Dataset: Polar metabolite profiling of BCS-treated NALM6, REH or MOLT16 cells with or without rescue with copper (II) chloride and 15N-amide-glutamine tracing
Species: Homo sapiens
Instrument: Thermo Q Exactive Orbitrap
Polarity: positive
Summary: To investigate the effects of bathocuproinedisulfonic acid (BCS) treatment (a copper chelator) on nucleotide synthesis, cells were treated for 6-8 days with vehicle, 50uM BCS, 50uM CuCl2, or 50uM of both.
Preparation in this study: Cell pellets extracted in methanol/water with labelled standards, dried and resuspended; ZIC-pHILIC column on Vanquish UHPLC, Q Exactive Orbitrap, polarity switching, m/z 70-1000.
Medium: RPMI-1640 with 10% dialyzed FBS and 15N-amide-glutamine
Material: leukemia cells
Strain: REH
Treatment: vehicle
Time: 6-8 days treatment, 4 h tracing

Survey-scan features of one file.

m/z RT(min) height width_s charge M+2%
313.142 9.98 9.0e4 16 - -
321.044 10.00 4.8e5 16 - -
72.044 10.00 2.2e5 23 - -
367.015 10.00 1.9e5 9 - -
163.112 10.00 1.2e5 20 - -
367.004 10.00 1.0e5 15 - -
280.102 10.02 4.7e5 31 - -
649.092 10.02 3.6e5 13 - -
338.083 10.02 1.8e5 16 - -
250.998 10.02 1.6e5 17 - -
213.160 10.02 1.5e5 22 - -
475.047 10.02 1.3e5 15 - -
463.088 10.02 1.0e5 10 - -
448.047 10.05 5.7e5 15 - -
277.054 10.05 3.0e5 15 - -
159.113 10.05 2.9e5 551 - -
499.063 10.05 2.7e5 20 - -
133.080 10.05 2.0e5 557 - -
187.024 10.05 1.7e5 28 - -
150.128 10.05 1.5e5 33 - -
295.101 10.05 1.2e5 9 - -
290.240 10.05 9.5e4 17 - -
300.200 10.05 7.0e4 13 - -
150.066 10.07 4.9e5 10 - -
602.157 10.07 4.6e5 15 - -
256.094 10.07 3.0e5 26 - -
350.087 10.07 2.2e5 16 - -
479.087 10.07 2.1e5 23 - -
212.165 10.07 2.0e5 545 - -
180.066 10.07 1.7e5 16 - -
277.150 10.07 1.5e5 15 - -
164.144 10.07 1.2e5 13 - -
321.053 10.10 4.0e5 17 - -
166.086 10.10 2.3e5 17 - -
130.045 10.10 1.4e5 15 - -
721.503 10.10 1.2e5 29 - -
166.058 10.12 3.2e5 15 - -
166.094 10.12 2.0e5 12 - -
680.475 10.12 1.9e5 28 - -
773.146 10.12 1.6e5 6 - -
256.105 10.12 1.1e5 10 - -
184.045 10.12 9.8e4 19 - -
166.081 10.15 7.9e5 17 - -
162.055 10.15 3.7e5 29 - -
316.054 10.15 3.1e5 15 - -
774.144 10.15 2.3e5 9 - -
393.101 10.15 1.9e5 20 - -
90.091 10.15 1.7e5 26 - -
452.012 10.15 1.6e5 19 - -
72.044 10.17 8.4e5 10 - -
74.024 10.17 4.7e5 30 - -
177.087 10.17 4.0e5 28 - -
627.107 10.17 3.6e5 15 - -
259.092 10.17 3.5e5 19 - -
775.141 10.17 2.3e5 9 - -
192.087 10.17 2.3e5 28 - -
450.017 10.17 2.2e5 22 - -
335.107 10.17 2.1e5 33 - -
215.102 10.17 1.8e5 20 - -
175.072 10.17 1.3e5 20 - -
205.090 10.17 1.2e5 13 - -
631.065 10.19 6.6e5 16 - -
626.109 10.19 5.0e5 15 - -
384.093 10.19 4.5e5 15 - -
630.068 10.19 4.4e5 13 - -
305.097 10.19 4.2e5 33 - -
625.112 10.19 3.3e5 13 - -
238.092 10.19 3.2e5 38 - -
438.136 10.19 1.7e5 10 - -
317.096 10.19 1.6e5 9 - -
253.066 10.19 1.4e5 23 - -
208.082 10.19 1.3e5 29 - -
301.052 10.19 1.2e5 15 - -
158.154 10.22 7.6e5 147 - -
352.099 10.22 4.8e5 15 - -
429.058 10.22 3.2e5 17 - -
391.097 10.22 2.5e5 25 - -
406.005 10.22 2.4e5 15 - -
335.058 10.22 2.2e5 22 - -
965.095 10.22 1.9e5 12 - -
141.066 10.22 1.9e5 128 - -
422.035 10.22 1.8e5 15 - -
385.069 10.22 1.7e5 10 - -
746.603 10.22 1.5e5 36 - -
245.194 10.22 1.3e5 20 - -
185.092 10.24 5.4e5 32 - -
632.063 10.24 5.2e5 15 1 -
265.102 10.24 3.2e5 34 - -
218.066 10.24 3.0e5 26 - -
131.118 10.24 2.9e5 26 - -
256.030 10.24 2.8e5 20 - -
405.008 10.24 2.1e5 12 - -
166.055 10.24 1.9e5 10 - -
202.071 10.24 1.8e5 30 - -
391.134 10.24 1.6e5 25 - -
73.028 10.24 1.5e5 9 - -
654.045 10.24 1.4e5 6 - -
124.040 10.24 1.4e5 48 - -
363.102 10.24 1.4e5 39 - -
653.048 10.24 1.4e5 13 - -
88.022 10.24 1.2e5 7 - -
243.049 10.24 1.2e5 22 - -
203.067 10.27 7.3e5 31 - -
178.071 10.27 5.9e5 38 - -
251.087 10.27 4.3e5 25 - -
247.092 10.27 3.7e5 12 - -
235.056 10.27 3.4e5 25 - -
185.056 10.27 2.9e5 26 - -
145.063 10.27 2.8e5 13 - -
102.068 10.27 2.6e5 12 - -
386.092 10.27 2.5e5 17 - -
268.102 10.27 2.3e5 53 - -
189.197 10.27 2.0e5 82 - -
380.167 10.27 1.8e5 76 - -
102.128 10.27 1.6e5 20 - -
329.004 10.27 1.4e5 19 - -
229.199 10.27 1.3e5 28 - -
360.091 10.27 1.2e5 16 - -
219.057 10.27 1.1e5 35 - -
303.081 10.29 6.1e5 20 - -
384.076 10.29 5.0e5 23 - -
277.115 10.29 4.5e5 15 - -
415.079 10.29 3.9e5 26 1 -
225.080 10.29 3.5e5 26 - -
356.129 10.29 3.2e5 13 - -
126.019 10.29 3.1e5 15 - -
309.092 10.29 3.1e5 17 - -
289.066 10.29 2.8e5 17 - -
287.086 10.29 2.6e5 20 - -
292.102 10.29 2.5e5 30 - -
409.076 10.29 2.3e5 16 - -
200.056 10.29 2.2e5 31 - -
289.102 10.29 1.8e5 54 - -
240.069 10.29 1.8e5 22 - -
285.093 10.29 1.8e5 203 - -
436.107 10.29 1.6e5 35 - -
189.087 10.29 1.5e5 17 - -
153.066 10.29 1.5e5 35 - -
392.118 10.29 1.5e5 20 - -
227.066 10.29 1.4e5 22 - -
181.061 10.29 1.3e5 26 - -
463.119 10.29 1.2e5 22 - -
184.067 10.31 6.4e5 17 - -
351.102 10.31 5.6e5 26 - -
233.076 10.31 5.6e5 25 - -
577.089 10.31 4.5e5 12 - -
254.087 10.31 4.2e5 16 - -
173.056 10.31 4.1e5 19 - -
216.050 10.31 3.4e5 17 - -
130.045 10.31 3.2e5 16 - -
366.083 10.31 2.9e5 22 - -
412.088 10.31 2.6e5 16 - -
113.023 10.31 2.5e5 25 - -
217.082 10.31 2.5e5 23 - -
259.055 10.31 2.2e5 26 - -
347.107 10.31 2.0e5 20 - -
143.045 10.31 1.8e5 51 - -
449.103 10.31 1.8e5 19 - -
325.075 10.31 1.7e5 7 - -
245.065 10.31 1.7e5 39 - -
222.097 10.31 1.7e5 19 - -
292.113 10.31 1.6e5 33 - -
197.045 10.31 1.5e5 17 - -
157.061 10.31 1.5e5 19 - -
175.024 10.34 8.1e5 12 - -
324.091 10.34 8.1e5 28 - -
304.065 10.34 7.8e5 29 - -
433.038 10.34 7.0e5 16 1 -
248.076 10.34 4.9e5 32 - -
235.092 10.34 4.8e5 19 - -
211.045 10.34 4.5e5 13 - -
365.117 10.34 4.3e5 22 - -
757.082 10.34 3.5e5 15 - -
147.029 10.34 3.2e5 23 - -
242.066 10.34 3.0e5 23 - -
301.066 10.34 2.8e5 16 - -
380.098 10.34 2.7e5 35 - -
255.008 10.34 2.7e5 23 - -
263.076 10.34 2.4e5 32 - -
323.107 10.34 2.4e5 17 - -
286.055 10.34 2.2e5 19 - -
197.056 10.34 2.1e5 19 - -
406.096 10.34 1.9e5 32 - -
110.024 10.34 1.8e5 12 - -
125.076 10.34 1.7e5 16 - -
300.070 10.34 1.6e5 28 - -
431.092 10.34 1.6e5 22 - -
274.040 10.34 1.3e5 9 - -
112.039 10.36 8.4e5 25 - -
215.016 10.36 8.2e5 12 - -
132.029 10.36 7.5e5 15 - -
407.042 10.36 7.2e5 20 - -
451.049 10.36 7.1e5 15 1 -
365.067 10.36 6.3e5 19 - -
236.076 10.36 5.6e5 63 - -
410.072 10.36 5.5e5 17 - -
129.018 10.36 5.3e5 16 - -
377.081 10.36 5.2e5 53 - -
451.119 10.36 5.0e5 22 - -
215.067 10.36 4.8e5 16 - -
249.000 10.36 4.1e5 12 - -
427.086 10.36 3.6e5 16 - -
155.045 10.36 3.3e5 16 - -
425.053 10.36 3.1e5 13 - -
462.054 10.36 2.9e5 17 - -
162.040 10.36 2.7e5 23 - -
274.055 10.36 2.6e5 23 - -
379.097 10.36 2.4e5 22 - -
223.092 10.36 2.4e5 42 - -
420.097 10.36 2.3e5 10 - -
376.097 10.36 2.1e5 12 - -
467.009 10.36 2.1e5 19 - -
307.065 10.36 2.1e5 26 - -
364.086 10.36 2.0e5 22 - -
414.059 10.36 1.9e5 25 - -
348.070 10.36 1.7e5 15 - -
312.091 10.36 1.7e5 31 - -
380.117 10.36 1.7e5 33 - -
118.050 10.36 1.7e5 16 - -
197.006 10.36 1.6e5 7 - -
258.079 10.36 1.5e5 30 - -
382.108 10.36 1.4e5 7 - -
460.203 10.36 1.4e5 147 - -
423.017 10.36 1.2e5 10 - -
381.113 10.36 1.1e5 34 - -
171.113 10.39 8.8e5 113 - -
221.077 10.39 8.4e5 45 - -
260.076 10.39 5.6e5 28 - -
232.042 10.39 5.6e5 41 - -
338.118 10.39 5.5e5 17 - -
136.062 10.39 5.4e5 63 - -
360.112 10.39 4.9e5 20 - -
352.086 10.39 4.7e5 22 - -
258.060 10.39 3.9e5 23 - -
193.035 10.39 3.3e5 13 - -
144.029 10.39 2.7e5 23 - -
272.076 10.39 2.7e5 22 - -
445.097 10.39 2.6e5 16 - -
100.039 10.39 2.3e5 22 - -
248.123 10.39 2.1e5 29 - -
415.028 10.39 2.0e5 17 - -
444.043 10.39 2.0e5 15 - -
188.056 10.39 2.0e5 26 - -
469.129 10.39 1.9e5 33 - -
214.032 10.39 1.9e5 45 - -
371.059 10.39 1.8e5 10 - -
405.113 10.39 1.8e5 25 - -
290.050 10.39 1.8e5 16 - -
432.042 10.39 1.7e5 15 - -
314.050 10.39 1.7e5 22 - -
249.071 10.39 1.7e5 23 - -
380.081 10.39 1.7e5 16 - -
270.102 10.39 1.6e5 75 - -
342.101 10.39 1.6e5 38 - -
447.097 10.39 1.6e5 19 - -
170.045 10.39 1.6e5 29 - -
396.112 10.39 1.5e5 19 - -
323.059 10.39 1.5e5 25 - -
338.341 10.39 1.3e5 10 - -
194.085 10.39 1.3e5 25 - -
759.077 10.39 1.3e5 10 - -
234.060 10.41 6.1e5 20 - -
354.101 10.41 4.4e5 31 - -
358.097 10.41 4.0e5 23 - -
491.090 10.41 3.6e5 26 - -
305.049 10.41 3.6e5 19 - -
335.096 10.41 3.0e5 25 - -
143.035 10.41 2.5e5 17 - -
429.086 10.41 2.2e5 17 - -
195.077 10.41 2.2e5 25 - -
232.100 10.41 2.2e5 16 - -
186.063 10.41 2.0e5 12 - -
351.046 10.41 1.8e5 10 - -
406.037 10.41 1.8e5 28 - -
320.096 10.41 1.8e5 22 - -
473.032 10.41 1.8e5 17 - -
450.053 10.41 1.7e5 12 - -
326.107 10.41 1.6e5 25 - -
172.024 10.41 1.5e5 17 - -
426.123 10.41 1.4e5 23 - -
301.052 10.41 1.3e5 40 - -
251.185 10.41 1.2e5 486 - -
141.018 10.44 5.3e5 16 - -
247.055 10.44 3.4e5 20 - -
262.102 10.44 3.2e5 31 - -
277.066 10.44 2.8e5 17 - -
142.050 10.44 2.7e5 36 - -
182.045 10.44 2.1e5 16 - -
352.104 10.44 2.1e5 12 - -
378.102 10.44 2.0e5 54 - -
385.060 10.44 1.9e5 12 - -
323.079 10.44 1.6e5 28 - -
229.022 10.44 1.4e5 7 - -
397.107 10.44 1.3e5 21 - -
307.076 10.46 4.9e5 17 - -
169.014 10.46 3.6e5 12 - -
344.057 10.46 3.3e5 31 - -
189.054 10.46 2.5e5 13 - -
210.040 10.46 1.8e5 12 - -
421.108 10.46 1.8e5 63 - -
421.334 10.46 1.6e5 37 - -
394.096 10.46 1.5e5 37 - -
114.055 10.46 1.3e5 16 - -
237.108 10.46 1.1e5 43 - -
158.045 10.48 8.2e5 16 - -
160.061 10.48 6.9e5 31 - -
290.086 10.48 6.7e5 19 - -
186.040 10.48 5.4e5 15 - -
363.053 10.48 5.2e5 23 - -
273.071 10.48 4.7e5 15 - -
444.078 10.48 4.0e5 13 - -
367.096 10.48 3.6e5 65 - -
140.034 10.48 3.1e5 23 - -
607.101 10.48 2.7e5 13 - -
426.068 10.48 2.3e5 10 - -
394.107 10.48 2.0e5 12 - -
571.124 10.48 1.9e5 12 - -
345.041 10.48 1.8e5 43 - -
154.050 10.48 1.7e5 47 - -
275.076 10.48 1.5e5 29 - -
191.019 10.48 1.5e5 10 - -
194.118 10.48 1.5e5 127 - -
466.118 10.48 1.3e5 19 - -
332.044 10.48 1.3e5 16 - -
229.199 10.48 1.0e5 290 - -
239.139 10.51 2.9e5 226 - -
415.118 10.51 2.7e5 19 - -
760.578 10.51 1.2e5 21 - -
246.985 10.53 8.0e5 13 - -
264.071 10.53 7.3e5 40 - -
449.034 10.53 3.2e5 12 - -
394.077 10.53 1.8e5 47 - -
190.108 10.53 1.3e5 102 - -
146.981 10.53 1.2e5 95 - -
270.060 10.53 1.0e5 12 - -
377.118 10.53 8.6e4 16 - -
187.022 10.56 2.0e5 15 - -
392.081 10.56 1.2e5 16 - -
360.091 10.56 1.1e5 33 - -
388.086 10.56 1.1e5 22 - -
246.060 10.58 2.6e5 44 - -
461.015 10.58 2.3e5 15 - -
439.019 10.58 1.6e5 10 - -
406.058 10.58 1.4e5 21 - -
150.128 10.58 1.3e5 198 - -
567.101 10.58 1.3e5 15 - -
329.047 10.58 1.1e5 27 - -
81.045 10.58 1.0e5 81 - -
515.136 10.58 9.7e4 9 - -
328.086 10.58 8.7e4 10 - -
209.004 10.61 3.1e5 21 - -
201.051 10.61 2.5e5 15 - -
353.107 10.61 2.4e5 48 - -
234.077 10.61 1.2e5 24 - -
287.039 10.61 1.0e5 18 - -
243.061 10.61 8.5e4 10 - -
371.128 10.63 5.7e5 34 1 -
359.069 10.63 2.4e5 18 - -
283.018 10.63 2.2e5 15 - -
481.130 10.63 9.6e4 43 - -
181.061 10.63 7.6e4 30 - -
347.057 10.66 3.5e5 18 - -
333.104 10.66 2.8e5 16 - -
475.095 10.66 2.6e5 35 1 -
248.087 10.66 2.6e5 18 - -
375.089 10.66 2.5e5 38 - -
243.026 10.66 1.9e5 16 - -
357.054 10.66 1.4e5 10 - -
868.132 10.66 8.7e4 9 - -
335.072 10.68 6.2e5 13 - -
433.094 10.68 8.7e4 15 - -
75.100 10.68 7.3e4 28 - -
465.182 10.68 7.0e4 10 - -
164.085 10.70 8.3e4 16 - -
110.072 10.70 7.3e4 19 - -
245.056 10.73 2.7e5 13 - -
390.102 10.73 2.1e5 35 - -
317.047 10.73 1.6e5 28 - -
134.027 10.73 1.4e5 13 - -
312.114 10.73 7.0e4 21 - -
722.507 10.73 7.0e4 21 - -
231.030 10.73 7.0e4 15 - -
598.000 10.75 8.3e5 28 1 14
295.076 10.75 4.1e5 13 - -
626.117 10.75 1.1e5 13 - -
302.242 10.75 1.0e5 35 - -
202.181 10.75 8.0e4 489 - -
708.507 10.75 6.6e4 22 - -
306.081 10.78 4.2e5 63 - -
602.956 10.78 1.4e5 24 - -
146.166 10.78 1.0e5 28 - -
196.082 10.78 6.7e4 9 - -
203.053 10.80 9.6e4 9 - -
507.103 10.80 8.5e4 13 - -
230.027 10.83 8.5e5 41 - -
150.998 10.83 1.7e5 13 - -
246.001 10.83 1.4e5 38 - -
444.379 10.83 1.3e5 228 - -
261.021 10.83 8.9e4 9 - -
222.983 10.83 7.4e4 9 - -
